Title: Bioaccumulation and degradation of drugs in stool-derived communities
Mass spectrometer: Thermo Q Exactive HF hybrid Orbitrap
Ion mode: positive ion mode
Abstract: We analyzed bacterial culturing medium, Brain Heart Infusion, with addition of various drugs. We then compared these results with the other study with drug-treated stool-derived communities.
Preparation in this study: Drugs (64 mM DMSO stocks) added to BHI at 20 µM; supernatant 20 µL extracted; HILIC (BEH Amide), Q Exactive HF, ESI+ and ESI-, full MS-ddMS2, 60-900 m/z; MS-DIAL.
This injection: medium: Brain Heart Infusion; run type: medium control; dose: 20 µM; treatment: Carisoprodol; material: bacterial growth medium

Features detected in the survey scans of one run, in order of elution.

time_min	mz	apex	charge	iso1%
2.36	359.229	1.0e6	-	-
2.36	333.121	7.9e5	-	-
2.36	391.208	7.9e5	-	-
2.36	607.382	7.1e5	-	-
2.36	366.202	6.9e5	-	-
2.36	626.307	6.6e5	-	-
2.36	569.771	6.5e5	-	-
2.36	182.985	5.5e5	-	-
2.36	586.264	5.5e5	-	-
2.36	656.215	5.2e5	-	-
2.36	150.058	5.0e5	-	-
2.36	330.166	3.8e6	-	-
2.36	326.148	3.5e6	-	-
2.36	368.122	1.8e6	-	-
2.36	588.351	1.6e6	-	-
2.36	711.360	1.6e6	2	70
2.36	239.114	1.6e6	-	-
2.36	631.346	1.6e6	-	-
2.36	233.044	1.4e6	-	-
2.36	370.174	1.4e6	-	-
2.36	384.190	1.1e6	-	-
2.36	213.124	9.3e5	-	-
2.36	765.487	8.5e5	-	-
2.36	397.185	7.2e5	-	-
2.36	88.112	6.9e5	-	-
2.36	803.444	5.8e5	-	-
2.37	144.102	3.8e6	-	-
2.37	182.081	3.6e6	-	-
2.37	461.261	2.3e6	-	-
2.37	160.097	2.1e6	-	-
2.37	270.156	1.6e6	-	-
2.37	479.298	1.2e6	-	-
2.37	204.123	1.1e6	-	-
2.37	286.140	8.0e5	-	-
2.37	300.192	7.5e5	-	-
2.38	360.132	4.3e6	-	-
2.38	838.446	3.9e6	-	-
2.38	132.111	3.2e6	-	-
2.38	346.234	2.9e6	1	29
2.38	318.203	2.7e6	-	-
2.38	132.091	2.6e6	-	-
2.38	212.140	2.2e6	-	-
2.38	356.159	1.9e6	-	-
2.38	614.306	1.8e6	-	-
2.38	539.319	1.2e6	-	-
2.38	227.152	1.2e6	-	-
2.38	689.434	1.1e6	-	-
2.38	345.184	1.0e6	-	-
2.38	876.401	8.9e5	-	-
2.38	102.092	8.8e5	-	-
2.38	751.366	8.8e5	-	-
2.38	197.129	7.1e5	-	-
2.38	260.053	6.4e5	-	-
2.38	378.202	6.3e5	-	-
2.38	379.208	4.7e5	-	-
2.38	132.128	4.4e6	-	-
2.38	275.172	3.6e6	-	-
2.38	320.164	3.4e6	-	-
2.38	326.208	3.1e6	-	-
2.38	617.329	2.5e6	-	-
2.38	221.092	1.1e6	-	-
2.38	429.271	9.6e5	-	-
2.38	102.055	8.1e5	-	-
2.38	417.234	8.0e5	-	-
2.38	373.245	6.0e5	-	-
2.39	329.182	4.1e6	-	-
2.39	553.298	3.7e6	-	-
2.39	821.440	2.1e6	-	-
2.40	249.127	4.0e6	-	-
2.40	257.147	3.2e6	-	-
2.40	462.304	4.3e6	-	-
2.40	443.286	2.7e6	-	-
2.41	117.725	3.2e6	-	-
2.41	118.449	3.0e6	-	-
2.41	140.068	2.3e6	-	-
2.41	615.310	9.5e5	-	-
2.42	62.061	4.0e6	-	-
2.42	417.271	9.4e5	-	-
2.42	326.148	4.1e6	-	-
2.42	292.166	3.9e6	-	-
2.42	600.246	2.9e6	-	-
2.42	181.097	2.8e6	-	-
2.42	70.066	2.3e6	-	-
2.42	673.296	2.2e6	-	-
2.42	371.229	1.1e6	-	-
2.43	208.181	4.4e6	-	-
2.43	805.391	2.3e6	-	-
2.43	300.192	2.1e6	-	-
2.43	243.109	1.9e6	-	-
2.43	64.038	1.2e6	-	-
2.43	371.193	8.0e5	-	-
2.43	120.066	7.4e5	-	-
2.44	224.139	2.8e6	-	-
2.44	518.264	1.7e6	-	-
2.44	510.329	1.7e6	-	-
2.44	389.240	1.6e6	-	-
2.44	145.097	1.5e6	-	-
2.44	876.401	1.0e6	-	-
2.44	383.229	1.0e6	-	-
2.44	366.203	1.0e6	-	-
